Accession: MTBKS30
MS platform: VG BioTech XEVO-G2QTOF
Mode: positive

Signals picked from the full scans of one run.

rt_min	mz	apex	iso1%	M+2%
13.54	182.966	1.9e2	-	-
13.54	172.979	1.7e2	-	-
13.55	140.961	1.4e2	-	-
13.55	146.940	2.5e2	-	-
13.56	142.960	5.2e2	-	-
13.56	187.955	1.9e2	-	-
13.57	193.925	1.8e2	-	-
13.60	241.885	2.7e2	-	-
13.60	100.931	1.8e2	-	-
13.61	172.971	1.3e2	-	-
13.61	145.929	2.8e2	-	-
13.61	183.989	1.6e2	-	-
13.62	182.961	2.5e2	-	-
13.62	137.966	1.7e2	-	-
13.64	235.867	1.9e2	-	-
13.64	164.944	2.1e2	-	-
13.65	154.968	2.5e2	-	-
13.68	136.954	4.4e2	-	-
13.68	171.995	1.4e2	-	-
13.68	114.965	1.4e2	-	-
13.69	193.929	1.4e2	-	-
13.69	187.960	1.7e2	-	-
13.70	187.964	2.8e2	-	-
13.70	263.869	2.5e2	-	-
13.71	146.937	4.2e2	-	-
13.71	161.969	2.4e2	-	-
13.71	133.949	1.4e2	-	-
13.72	163.965	1.4e2	-	-
13.73	184.983	3.9e2	-	-
13.73	258.882	2.0e2	-	-
13.73	172.981	1.3e2	-	-
13.74	139.965	4.0e2	-	-
13.74	142.956	2.9e2	-	-
13.75	136.954	5.0e2	16	-
13.75	258.889	1.8e2	-	-
13.76	154.990	2.0e2	-	-
13.76	186.982	1.5e2	-	-
13.76	117.933	3.7e2	-	-
13.76	154.967	1.9e2	-	-
13.78	131.929	1.8e2	-	-
13.78	142.959	5.3e2	-	-
13.78	130.009	1.8e2	-	-
13.78	136.958	1.6e2	-	-
13.78	246.863	1.6e2	-	-
13.79	186.978	1.7e2	-	-
13.79	164.941	1.3e2	-	-
13.80	187.966	1.3e2	-	-
13.83	153.128	1.7e2	-	-
13.83	89.938	1.3e2	-	-
13.84	96.962	1.6e2	-	-
13.84	154.965	2.0e2	-	-
13.85	241.880	2.2e2	-	-
13.85	193.928	1.5e2	-	-
13.86	142.965	2.4e2	-	-
13.86	100.930	2.2e2	-	-
13.86	186.985	1.4e2	-	-
13.87	263.870	1.4e2	-	-
13.88	171.993	1.6e2	-	-
13.89	164.947	3.5e2	-	-
13.90	149.931	1.6e2	-	-
13.90	184.959	1.3e2	-	-
13.92	136.954	3.5e2	-	-
13.92	158.003	2.2e2	-	-
13.93	139.964	4.7e2	15	-
13.97	143.962	4.0e2	-	-
13.97	187.957	1.6e2	-	-
13.97	146.937	5.0e2	-	-
13.98	142.960	5.3e2	-	-
13.98	184.985	5.1e2	-	-
13.98	116.948	2.2e2	-	-
13.98	145.925	1.9e2	-	-
13.99	157.999	1.5e2	-	-
13.99	242.887	1.3e2	-	-
14.01	100.927	1.7e2	-	-
14.01	99.969	1.6e2	-	-
14.02	142.965	4.0e2	-	-
14.02	158.006	1.4e2	-	-
14.03	140.993	1.6e2	-	-
14.03	114.970	1.5e2	-	-
14.03	145.954	2.9e2	-	-
14.03	161.969	2.2e2	-	-
14.04	246.856	1.3e2	-	-
14.04	142.956	2.8e2	-	-
14.05	136.952	4.8e2	-	-
14.06	97.968	4.6e2	-	-
14.06	241.885	2.4e2	-	-
14.06	131.931	1.4e2	-	-
14.07	140.997	1.3e2	-	-
14.07	100.934	1.3e2	-	-
14.08	146.937	5.3e2	-	-
14.08	187.965	2.4e2	-	-
14.09	180.990	1.4e2	-	-
14.12	163.943	5.5e2	-	-
14.12	263.869	1.7e2	-	-
14.12	154.966	2.5e2	-	-
14.12	188.958	1.5e2	-	-
14.12	106.994	1.3e2	-	-
14.13	183.985	1.5e2	-	-
14.14	171.992	1.6e2	-	-
14.15	97.965	2.6e2	-	-
14.15	136.958	2.1e2	-	-
14.15	161.972	1.8e2	-	-
14.15	258.889	1.4e2	-	-
14.15	154.988	1.3e2	-	-
14.16	241.877	1.4e2	-	-
14.17	130.007	1.9e2	-	-
14.17	186.979	1.4e2	-	-
14.17	125.964	1.4e2	-	-
14.17	246.862	1.3e2	-	-
14.18	202.952	1.4e2	-	-
14.20	182.959	3.1e2	-	-
14.20	128.971	1.3e2	-	-
14.21	114.965	1.4e2	-	-
14.21	136.952	4.1e2	-	-
14.22	171.992	1.6e2	-	-
14.22	149.931	1.6e2	-	-
14.22	191.936	1.3e2	-	-
14.23	156.969	1.7e2	-	-
14.23	258.889	1.5e2	-	-
14.23	130.008	1.6e2	-	-
14.23	154.989	1.5e2	-	-
14.26	142.963	3.2e2	-	-
14.27	158.006	2.4e2	-	-
14.27	136.947	1.9e2	-	-
14.27	147.932	1.3e2	-	-
14.28	156.966	2.1e2	-	-
14.28	106.992	1.3e2	-	-
14.28	161.969	2.1e2	-	-
14.30	145.929	3.8e2	-	-
14.30	142.957	2.2e2	-	-
14.30	128.969	1.4e2	-	-
14.30	130.011	1.4e2	-	-
14.30	183.985	1.6e2	-	-
14.30	235.867	1.5e2	-	-
14.31	158.003	2.4e2	-	-
14.32	258.888	1.5e2	-	-
14.33	159.964	4.3e2	-	-
14.33	184.985	3.0e2	-	-
14.33	187.960	1.6e2	-	-
14.33	172.978	1.4e2	-	-
14.33	154.988	1.4e2	-	-
14.33	131.930	1.4e2	-	-
14.34	89.939	1.9e2	-	-
14.34	106.991	1.4e2	-	-
14.34	130.006	2.0e2	-	-
14.35	142.961	3.1e2	-	-
14.35	164.947	2.4e2	-	-
14.35	159.968	5.2e2	-	-
14.36	117.934	4.1e2	-	-
14.37	186.981	1.9e2	-	-
14.39	184.989	2.6e2	-	-
14.39	187.960	2.2e2	-	-
14.41	97.970	1.5e2	-	-
14.42	182.960	1.7e2	-	-
14.42	161.968	1.6e2	-	-
14.42	107.950	5.6e2	-	-
14.43	145.927	3.2e2	-	-
14.44	97.968	2.4e2	-	-
14.44	96.961	2.1e2	-	-
14.44	258.883	1.9e2	-	-
14.44	184.963	1.5e2	-	-
14.44	136.950	2.3e2	-	-
14.44	146.933	2.1e2	-	-
14.45	130.009	2.1e2	-	-
14.45	263.863	1.7e2	-	-
14.46	154.966	1.7e2	-	-
14.46	161.964	1.6e2	-	-
14.46	184.957	1.4e2	-	-
14.47	136.953	2.5e2	-	-
14.47	275.885	1.3e2	-	-
14.48	145.955	2.2e2	-	-
14.48	187.966	1.3e2	-	-
14.49	158.002	2.1e2	-	-
14.49	241.879	1.7e2	-	-
14.50	184.984	3.3e2	-	-
14.50	187.957	1.7e2	-	-
14.51	142.961	2.7e2	-	-
14.52	97.965	2.3e2	-	-
14.52	186.981	1.8e2	-	-
14.52	171.993	1.7e2	-	-
14.52	140.995	1.3e2	-	-
14.53	184.988	2.4e2	-	-
14.53	258.889	1.6e2	-	-
14.53	139.962	3.9e2	-	-
14.53	106.993	1.3e2	-	-
14.56	159.966	4.9e2	-	-
14.56	186.983	1.6e2	-	-
14.57	161.971	1.9e2	-	-
14.57	164.949	1.4e2	-	-
14.57	140.992	1.3e2	-	-
14.57	208.943	1.5e2	-	-
14.58	96.960	2.7e2	-	-
14.58	128.969	1.4e2	-	-
14.59	156.969	2.0e2	-	-
14.59	158.007	1.5e2	-	-
14.62	145.954	1.6e2	-	-
14.62	187.955	1.4e2	-	-
14.63	186.980	1.4e2	-	-
14.65	142.959	2.8e2	-	-
14.65	137.964	1.4e2	-	-
14.65	182.984	5.3e2	-	-
14.65	184.985	2.6e2	-	-
14.67	146.935	1.7e2	-	-
14.67	130.012	1.4e2	-	-
14.67	136.951	2.6e2	-	-
14.68	139.960	2.1e2	-	-
14.71	142.961	3.7e2	-	-
14.71	107.953	2.5e2	-	-
14.72	96.963	1.4e2	-	-
14.73	303.881	1.3e2	-	-
14.73	171.996	1.9e2	-	-
14.74	202.948	2.1e2	-	-
14.74	241.884	1.6e2	-	-
14.74	186.982	1.4e2	-	-
14.75	159.966	6.0e2	-	-
14.75	145.932	3.2e2	-	-
14.75	161.967	1.8e2	-	-
14.75	169.976	1.4e2	-	-
14.75	128.970	1.8e2	-	-
14.76	164.943	2.0e2	-	-
14.77	97.968	3.1e2	-	-
14.77	158.002	2.6e2	-	-
14.78	112.955	1.6e2	-	-
14.78	171.992	1.4e2	-	-
14.79	182.972	1.5e2	-	-
14.79	187.956	1.3e2	-	-
14.79	142.958	3.6e2	-	-
14.80	146.939	2.2e2	-	-
14.80	258.886	1.6e2	-	-
14.82	158.005	2.6e2	-	-
14.83	102.013	1.3e2	-	-
14.83	130.009	1.3e2	-	-
14.83	147.938	1.3e2	-	-
14.85	154.966	2.1e2	-	-
14.85	171.995	1.7e2	-	-
14.85	186.978	1.4e2	-	-
14.86	223.066	1.3e2	-	-
14.87	159.969	6.1e2	-	-
14.88	143.956	3.1e2	-	-
14.88	184.960	2.2e2	-	-
14.88	276.894	1.4e2	-	-
14.89	164.946	1.5e2	-	-
14.90	136.953	2.3e2	-	-
14.90	146.934	1.4e2	-	-
14.91	186.987	1.4e2	-	-
14.91	158.004	2.0e2	-	-
14.92	142.962	2.3e2	-	-
14.93	130.010	2.3e2	-	-
14.94	161.971	1.8e2	-	-
14.94	171.995	2.0e2	-	-
